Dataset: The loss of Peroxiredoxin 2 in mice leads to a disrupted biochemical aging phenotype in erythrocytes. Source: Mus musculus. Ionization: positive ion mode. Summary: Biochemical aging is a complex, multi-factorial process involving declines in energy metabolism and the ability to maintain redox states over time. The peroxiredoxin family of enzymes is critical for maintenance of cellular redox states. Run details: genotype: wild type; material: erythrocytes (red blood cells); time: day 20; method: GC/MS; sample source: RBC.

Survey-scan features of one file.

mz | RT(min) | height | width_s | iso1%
112.7 | 3.03 | 2.5e6 | 2 | -
181.0 | 3.03 | 5.2e5 | 2 | -
253.9 | 3.03 | 4.5e5 | 2 | -
234.5 | 3.03 | 3.0e5 | 2 | -
240.8 | 3.04 | 5.0e6 | 2 | -
220.5 | 3.05 | 5.9e5 | 2 | -
221.1 | 3.05 | 4.6e7 | 1 | 22
205.1 | 3.05 | 3.7e6 | 1 | 24
219.8 | 3.05 | 2.3e6 | 2 | -
218.9 | 3.05 | 1.1e6 | 1 | -
95.1 | 3.05 | 8.8e5 | 1 | -
218.0 | 3.05 | 5.4e5 | 2 | -
203.7 | 3.05 | 3.0e5 | 1 | -
145.2 | 3.11 | 2.8e5 | 2 | -
130.1 | 3.12 | 3.4e6 | 1 | -
144.1 | 3.12 | 1.1e6 | 1 | -
186.9 | 3.12 | 4.3e5 | 3 | -
151.0 | 3.14 | 8.5e5 | 1 | -
244.2 | 3.14 | 4.4e5 | 1 | 21
146.5 | 3.16 | 4.1e5 | 1 | -
131.1 | 3.18 | 6.8e5 | 1 | 17
181.1 | 3.18 | 6.5e5 | 1 | 23
146.0 | 3.18 | 5.6e5 | 1 | -
152.1 | 3.18 | 3.6e5 | 1 | -
183.0 | 3.18 | 2.7e5 | 1 | -
147.1 | 3.18 | 7.1e6 | 1 | 15
153.0 | 3.18 | 3.7e6 | 1 | 19
155.0 | 3.18 | 1.3e6 | 1 | 15
66.0 | 3.18 | 8.1e5 | 1 | -
52.1 | 3.18 | 3.9e5 | 1 | -
93.1 | 3.18 | 3.3e5 | 1 | -
56.1 | 3.19 | 3.9e5 | 2 | -
89.2 | 3.19 | 7.8e5 | 1 | 8
116.0 | 3.20 | 6.4e5 | 1 | -
72.3 | 3.24 | 1.1e6 | 2 | -
149.1 | 3.28 | 2.8e5 | 2 | -
151.1 | 3.29 | 4.9e5 | 1 | 17
95.1 | 3.29 | 3.0e5 | 1 | -
56.1 | 3.30 | 1.1e6 | 1 | -
69.1 | 3.30 | 5.8e5 | 2 | -
144.1 | 3.30 | 5.3e5 | 1 | -
59.1 | 3.31 | 4.2e5 | 2 | -
89.1 | 3.31 | 9.9e5 | 1 | 10
204.2 | 3.31 | 3.3e5 | 1 | 25
143.1 | 3.35 | 3.9e5 | 2 | -
145.8 | 3.37 | 4.9e5 | 2 | -
147.1 | 3.37 | 9.2e6 | 1 | 16
203.2 | 3.37 | 8.2e5 | 1 | 21
66.2 | 3.37 | 6.2e5 | 2 | -
131.0 | 3.37 | 5.2e5 | 1 | -
114.1 | 3.37 | 4.3e5 | 1 | -
52.1 | 3.37 | 2.7e5 | 2 | -
120.1 | 3.38 | 4.0e5 | 1 | 14
170.1 | 3.38 | 3.8e5 | 1 | 14
58.1 | 3.39 | 9.6e6 | 1 | -
101.1 | 3.39 | 7.6e6 | 1 | -
86.1 | 3.39 | 3.6e6 | 1 | 5
72.0 | 3.39 | 3.4e6 | 2 | -
56.1 | 3.39 | 9.5e5 | 2 | -
57.2 | 3.39 | 6.0e5 | 1 | -
115.2 | 3.41 | 7.2e5 | 2 | -
70.1 | 3.41 | 1.9e7 | 1 | 6
144.1 | 3.41 | 1.1e7 | 1 | 12
159.1 | 3.41 | 7.3e6 | 1 | 14
75.0 | 3.41 | 6.2e6 | 2 | 9
116.1 | 3.41 | 4.6e6 | 1 | 12
102.1 | 3.41 | 4.3e6 | 1 | 15
74.1 | 3.41 | 3.1e6 | 2 | -
69.1 | 3.41 | 3.1e6 | 2 | -
158.1 | 3.41 | 2.7e6 | 1 | -
59.1 | 3.41 | 1.9e6 | 2 | -
68.1 | 3.41 | 1.1e6 | 2 | -
143.0 | 3.41 | 1.1e6 | 1 | -
100.0 | 3.41 | 1.0e6 | 2 | -
61.1 | 3.41 | 5.6e5 | 1 | 10
55.1 | 3.41 | 4.6e5 | 2 | -
142.2 | 3.41 | 4.3e5 | 2 | -
64.5 | 3.41 | 4.2e5 | 1 | -
60.1 | 3.41 | 4.1e5 | 1 | -
131.1 | 3.41 | 4.0e5 | 1 | -
54.1 | 3.41 | 3.6e5 | 2 | -
114.9 | 3.41 | 2.8e5 | 2 | -
73.0 | 3.42 | 2.4e7 | 1 | -
158.3 | 3.45 | 5.1e5 | 2 | -
129.1 | 3.45 | 2.7e5 | 2 | -
130.2 | 3.45 | 3.4e6 | 1 | 16
59.1 | 3.45 | 5.5e5 | 1 | -
157.9 | 3.45 | 5.4e5 | 1 | -
99.2 | 3.50 | 1.2e6 | 1 | -
173.3 | 3.50 | 1.2e6 | 2 | -
172.2 | 3.50 | 6.9e5 | 2 | -
171.1 | 3.50 | 3.6e5 | 2 | -
174.1 | 3.50 | 2.0e7 | 1 | 17
100.0 | 3.50 | 1.7e7 | 1 | 9
73.0 | 3.50 | 1.5e7 | 1 | 7
59.1 | 3.50 | 5.6e6 | 1 | 9
86.1 | 3.50 | 3.1e6 | 1 | 12
130.0 | 3.50 | 2.2e6 | 1 | -
72.0 | 3.50 | 1.2e6 | 2 | -
172.8 | 3.50 | 8.8e5 | 1 | -
